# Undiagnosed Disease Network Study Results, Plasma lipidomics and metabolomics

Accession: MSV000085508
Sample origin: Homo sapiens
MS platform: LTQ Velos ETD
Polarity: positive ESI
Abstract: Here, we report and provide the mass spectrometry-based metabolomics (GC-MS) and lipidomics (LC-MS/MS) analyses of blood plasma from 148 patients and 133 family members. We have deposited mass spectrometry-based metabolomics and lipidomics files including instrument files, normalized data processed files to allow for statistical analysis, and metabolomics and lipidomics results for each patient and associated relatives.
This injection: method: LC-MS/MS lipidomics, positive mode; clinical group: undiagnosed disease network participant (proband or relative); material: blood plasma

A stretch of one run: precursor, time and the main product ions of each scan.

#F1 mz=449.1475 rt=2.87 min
{"peak_mz": [393.085,337.023,449.143,260.992,128.953,147.117], "ab": [100,48,37,18,5,3]}

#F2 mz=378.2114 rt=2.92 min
{"peak_mz": [97.064,99.044,128.953,115.075,123.081,113.060,141.090,95.085,360.190,288.904,219.904,282.226], "ab": [100,90,79,75,66,65,53,50,49,43,40,40]}

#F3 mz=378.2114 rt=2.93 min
{"peak_mz": [360.273,361.153,99.031,156.857,97.008,342.338,319.184,248.163,100.938,112.937,343.074,318.289,315.190,95.109,141.020,142.019,304.116,122.991,346.208,111.027,115.043,137.099,333.190,327.205,332.145,292.927,227.150,296.026], "ab": [100,76,38,31,27,24,24,24,23,23,20,19,18,17,16,15,14,14,14,14,14,11,10,10,9,9,9,9]}

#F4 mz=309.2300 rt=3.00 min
{"peak_mz": [291.111,175.029,116.959,251.110,233.066,193.098,249.129,273.119,267.110,115.015,123.092,292.117,231.188,263.143,100.941,136.955,195.085,235.083,164.993,265.046,277.238,190.950,177.095,205.214,109.105,138.988,207.133,281.167], "ab": [100,94,86,43,36,32,19,16,8,8,7,7,7,6,6,6,5,5,5,5,5,5,4,4,4,4,4,4]}

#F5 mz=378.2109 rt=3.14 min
{"peak_mz": [360.170,361.156,315.147,157.088,343.247,113.118,98.983,97.042,115.063,123.032,318.149,111.050,342.252,337.165,332.325,248.169,135.114,140.977,320.087,301.157,138.959,100.997,336.130,326.809,155.052,121.130,170.996,85.013], "ab": [100,61,25,21,19,18,17,17,16,15,13,11,11,11,11,10,8,8,8,7,7,7,7,6,6,6,5,5]}

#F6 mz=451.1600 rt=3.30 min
{"peak_mz": [395.101,451.161,331.130,387.192,433.153,377.090,165.031,339.039,369.183,231.078,321.028,175.015,275.066,313.119], "ab": [100,67,66,59,52,30,11,11,6,5,3,3,3,2]}

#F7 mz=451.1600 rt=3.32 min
{"peak_mz": [395.054,387.161,433.132,331.183,391.094,377.083], "ab": [100,48,48,5,4,3]}

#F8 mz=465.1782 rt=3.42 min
{"peak_mz": [433.146,387.156,409.068,447.267,331.117,377.153,291.140], "ab": [100,64,38,6,4,3,2]}

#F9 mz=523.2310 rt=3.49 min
{"peak_mz": [465.160,504.758,505.406,463.278,435.310,393.286,487.222,514.679,279.203,477.222,365.227,461.353,335.293,223.155,479.308,478.353,281.140,512.144,249.189,415.657,491.317,403.205,425.189,423.306,219.096,197.070,289.138,309.140], "ab": [100,43,43,24,12,11,8,8,7,7,7,7,6,5,5,5,5,5,4,4,4,4,4,4,4,4,3,3]}

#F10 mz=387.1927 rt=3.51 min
{"peak_mz": [331.129,105.070,387.193,175.015,275.067,231.078], "ab": [100,20,12,12,8,7]}

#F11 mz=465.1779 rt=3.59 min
{"peak_mz": [433.113,387.149,409.073,331.111,377.065,447.255], "ab": [100,65,31,4,3,2]}

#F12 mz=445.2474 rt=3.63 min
{"peak_mz": [271.205,253.194,427.317,159.117,121.101,359.028,157.100,409.303,313.161,147.116,99.043,341.018,399.290,133.086,181.083,237.145,255.117], "ab": [100,30,6,4,3,3,3,3,3,3,3,2,2,2,2,2,2]}

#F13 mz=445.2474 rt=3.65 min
{"peak_mz": [271.167,427.284,428.280,429.142,399.358,409.226,385.204,253.145,387.172,426.317,391.336,410.306,400.337,285.231,313.179,401.318,363.108,283.260,311.217,315.232,157.059,325.180], "ab": [100,71,36,28,20,15,9,8,4,4,4,3,3,3,3,3,3,3,3,3,2,2]}

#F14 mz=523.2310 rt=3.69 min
{"peak_mz": [465.136,505.310,504.460,463.068,409.137,393.220,279.081,506.240,464.163,487.404,479.257,425.240,449.154,435.234,305.189,391.258,377.198,423.213,515.009,478.350,373.099,265.228,407.283,361.194,321.208,461.338,486.526,365.296], "ab": [100,30,21,19,4,4,4,4,3,3,3,3,3,3,3,3,3,3,3,3,3,2,2,2,2,2,2,2]}

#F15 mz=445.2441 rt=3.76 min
{"peak_mz": [271.205,253.195,409.273,427.279,121.101,157.100,99.044,415.073], "ab": [100,30,4,4,3,3,2,2]}

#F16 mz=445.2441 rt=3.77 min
{"peak_mz": [271.191,427.311,399.230,428.358,429.184,409.380,253.197,285.205,436.804,384.977,387.166,313.225,391.329,383.216,410.308,363.154], "ab": [100,46,18,13,12,10,8,4,3,3,2,2,2,2,2,2]}

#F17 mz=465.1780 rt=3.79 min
{"peak_mz": [433.214,387.230,409.149,331.179,377.182], "ab": [100,64,31,4,3]}

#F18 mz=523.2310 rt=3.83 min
{"peak_mz": [465.143,505.398,504.494,463.143,514.791,464.308,449.231,435.187,487.138,393.144,479.283,423.188,339.197,403.157,421.269,485.133,279.151,335.262,491.036,506.317,337.215,459.999,351.225,459.140,409.241,265.254,349.143,281.186], "ab": [100,26,20,14,8,6,6,6,5,5,4,4,4,3,3,3,3,2,2,2,2,2,2,2,2,2,2,2]}

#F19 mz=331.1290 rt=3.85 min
{"peak_mz": [275.149,174.961,231.035,313.165,226.996,83.094,181.046,252.962,314.158,101.049,254.945,312.370,271.206], "ab": [100,62,31,17,9,6,5,5,4,3,3,2,2]}

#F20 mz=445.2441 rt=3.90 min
{"peak_mz": [427.339,428.359,429.174,409.445,271.298,385.362,387.287,399.434,313.231,329.375,357.333,426.260,410.300,327.356,237.149,341.296,436.895,347.326,363.328,401.329,195.027,408.702,381.468,382.312,386.238,371.190,183.100,209.240], "ab": [100,66,42,26,19,16,8,7,7,6,5,5,5,4,4,4,4,4,3,3,3,3,3,3,3,3,3,3]}

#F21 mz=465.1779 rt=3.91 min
{"peak_mz": [433.146,387.162,409.071,331.103,377.064], "ab": [100,64,39,4,3]}

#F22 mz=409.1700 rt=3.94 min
{"peak_mz": [409.174,331.130,377.091,313.120,321.028,117.010,391.106,147.020,175.015,275.068], "ab": [100,20,19,3,1,1,1,1,1,1]}

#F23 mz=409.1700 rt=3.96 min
{"peak_mz": [377.060,331.099,391.197,349.263,390.221], "ab": [100,56,9,2,2]}

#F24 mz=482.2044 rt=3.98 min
{"peak_mz": [465.164,464.239,463.360,423.136,422.085,424.328,447.257], "ab": [100,15,6,5,3,3,2]}

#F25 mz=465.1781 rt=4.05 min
{"peak_mz": [433.131,387.166,409.095,331.107,377.090], "ab": [100,65,33,5,2]}

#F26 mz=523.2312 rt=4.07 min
{"peak_mz": [465.152,505.392,463.250,504.558,487.182,477.427], "ab": [100,12,7,6,3,3]}

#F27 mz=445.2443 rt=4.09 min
{"peak_mz": [427.316,428.321,429.167,409.162,385.174,243.224,426.511,399.378,357.231,271.277,315.277,227.129,123.128,436.849,181.172,239.107,177.105,329.184,368.998,297.219,270.235,293.242,302.183,335.279,253.223,387.113,284.301,209.066], "ab": [100,78,63,28,23,15,15,12,12,10,10,9,9,9,8,7,7,7,7,7,6,6,6,6,6,5,5,5]}

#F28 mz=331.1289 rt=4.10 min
{"peak_mz": [274.997,174.923,230.977,227.014,83.007,313.125,180.958,101.035,314.193,301.091], "ab": [100,67,41,9,9,8,6,4,2,2]}

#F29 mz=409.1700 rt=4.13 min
{"peak_mz": [409.174,331.130,377.091,313.119,117.010,321.028,391.106,147.020,175.015,275.068], "ab": [100,15,15,2,1,1,1,1,1,1]}

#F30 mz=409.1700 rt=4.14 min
{"peak_mz": [377.074,331.147,391.239], "ab": [100,63,6]}

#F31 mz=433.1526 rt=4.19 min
{"peak_mz": [377.136,388.239,387.235,321.069,415.323,347.113,397.306], "ab": [100,31,24,18,4,4,2]}

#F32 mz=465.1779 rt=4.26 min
{"peak_mz": [433.217,387.243,409.182,331.185,377.157], "ab": [100,61,42,4,3]}

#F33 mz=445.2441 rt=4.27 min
{"peak_mz": [427.317,429.214,409.354,399.477,253.239,321.221,229.287,349.080,363.008,371.260,387.211,410.354,209.150,283.273,335.358,414.413,123.063,385.399,163.187,142.980,205.247,282.251,226.054,313.257,386.409,271.116,207.150,325.380], "ab": [100,53,41,18,15,11,11,11,10,10,10,10,9,9,8,8,8,8,8,6,6,6,5,5,5,5,5,4]}

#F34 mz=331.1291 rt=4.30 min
{"peak_mz": [275.041,174.951,231.000,83.045,226.991,180.977,313.103,101.034], "ab": [100,69,41,9,9,7,5,4]}

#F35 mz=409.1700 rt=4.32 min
{"peak_mz": [409.174,331.130,377.090,313.119,117.010,321.028,175.015,391.105,275.068,147.021], "ab": [100,15,14,2,1,1,1,1,1,1]}

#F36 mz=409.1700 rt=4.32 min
{"peak_mz": [377.155,331.190,391.287,353.199], "ab": [100,64,6,2]}

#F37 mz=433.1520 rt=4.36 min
{"peak_mz": [377.062,321.016,388.183,387.191,347.050,146.910], "ab": [100,25,16,16,6,3]}

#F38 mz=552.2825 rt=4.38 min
{"peak_mz": [433.153,465.179,387.192,331.130,409.117,377.088,409.172,97.100,481.176,396.961,408.448,175.087,190.236,431.813,369.182,324.870,378.049,209.981,451.414,403.357,425.093,204.983,221.240,457.433,93.904], "ab": [100,80,69,42,20,15,6,6,5,5,5,4,4,4,4,4,4,4,4,4,4,4,4,4,3]}

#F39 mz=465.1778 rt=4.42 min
{"peak_mz": [433.184,387.205,409.110,331.159,377.092], "ab": [100,64,22,4,3]}

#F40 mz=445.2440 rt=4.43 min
{"peak_mz": [427.355,429.171,399.403,428.309,409.329,313.225,237.288,385.310,357.320,311.314,435.078,323.197,340.814,383.439,413.185,267.145,123.032,197.211,410.160,203.164,264.331,261.113,417.443,309.266,333.159,347.251,353.178,345.225], "ab": [100,92,29,21,17,16,16,14,12,11,11,9,8,8,7,7,7,7,6,6,6,5,5,5,5,5,5,5]}

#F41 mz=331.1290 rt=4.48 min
{"peak_mz": [275.156,175.041,231.101,227.075,83.044,181.037,101.035,313.239], "ab": [100,70,41,9,9,7,4,3]}

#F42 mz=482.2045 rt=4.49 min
{"peak_mz": [465.274,463.480,447.144,425.251,426.145,423.233,453.089,422.341,339.204,429.414,297.221,395.201], "ab": [100,6,6,5,4,4,3,3,2,2,2,2]}

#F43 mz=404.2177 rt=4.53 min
{"peak_mz": [349.061,115.076,97.064,169.085,331.117,151.967,99.044,353.170,137.020], "ab": [100,73,58,46,43,36,33,32,27]}

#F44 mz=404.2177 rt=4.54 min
{"peak_mz": [387.258,386.401,369.283,341.344,359.332,123.024,323.220,385.678,99.110,171.205,155.096,165.039,183.086,301.156,125.022,255.120,167.092,343.787,327.319,329.211,351.375,177.187,181.105,330.270,269.186,245.264,157.073,326.364], "ab": [100,26,18,14,11,8,8,7,6,6,5,5,4,4,4,4,4,4,3,3,3,3,3,3,3,3,3,3]}

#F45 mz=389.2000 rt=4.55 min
{"peak_mz": [333.135,332.133,389.197,175.015,277.072,177.020,176.018,331.128,233.084,276.071,232.082,231.077], "ab": [100,29,18,8,7,5,5,4,4,3,3,2]}

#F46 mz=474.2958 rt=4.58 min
{"peak_mz": [331.130,387.192,231.078,474.298,309.344,179.007,219.856,264.072,400.062,253.116], "ab": [100,61,5,5,4,4,4,4,4,4]}

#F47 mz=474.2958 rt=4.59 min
{"peak_mz": [387.173,457.215,455.371,456.316,439.225,437.347,411.167,438.313,416.166,169.127,397.204,429.275,123.049,341.224,453.550,415.048,377.300,413.378,385.329,313.338,447.132,427.418], "ab": [100,30,15,15,8,8,6,6,4,3,3,3,3,3,2,2,2,2,2,2,2,2]}

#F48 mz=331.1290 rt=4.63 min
{"peak_mz": [275.017,174.916,230.996,82.989,226.981,180.939,313.155,100.985,301.177], "ab": [100,67,41,9,7,7,4,3,2]}

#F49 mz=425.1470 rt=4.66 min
{"peak_mz": [407.274,365.208,325.162,389.353,295.226,406.275,395.220,383.129,379.351,367.341,408.306,337.278,351.257,343.232,363.352,237.173,293.217,195.154,323.242,123.012,181.186,281.329,251.246,209.097,381.222,369.117,267.205,137.101], "ab": [100,51,24,21,18,18,17,15,14,12,12,11,9,9,8,8,8,7,7,7,7,7,7,6,6,6,6,6]}

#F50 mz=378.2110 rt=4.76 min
{"peak_mz": [360.175,361.128,115.064,101.020,248.096,97.046,113.018,343.212,99.009,318.215,123.030,336.949,333.211,342.286,156.916,141.061,155.090,315.155,137.029,111.140,139.008,192.162,109.029,232.122,332.134,320.086,138.034,142.078], "ab": [100,40,25,21,21,20,19,19,18,16,16,15,15,15,13,12,12,11,10,10,9,9,8,8,8,7,7,7]}

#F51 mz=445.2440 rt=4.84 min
{"peak_mz": [427.320,409.309,313.159,385.309,341.016,181.083,399.330,381.311,253.141,123.117,315.239,383.220,179.792,404.369,122.837,332.113,335.739,259.863], "ab": [100,74,31,30,26,21,21,19,19,17,17,16,15,15,14,14,14,14]}
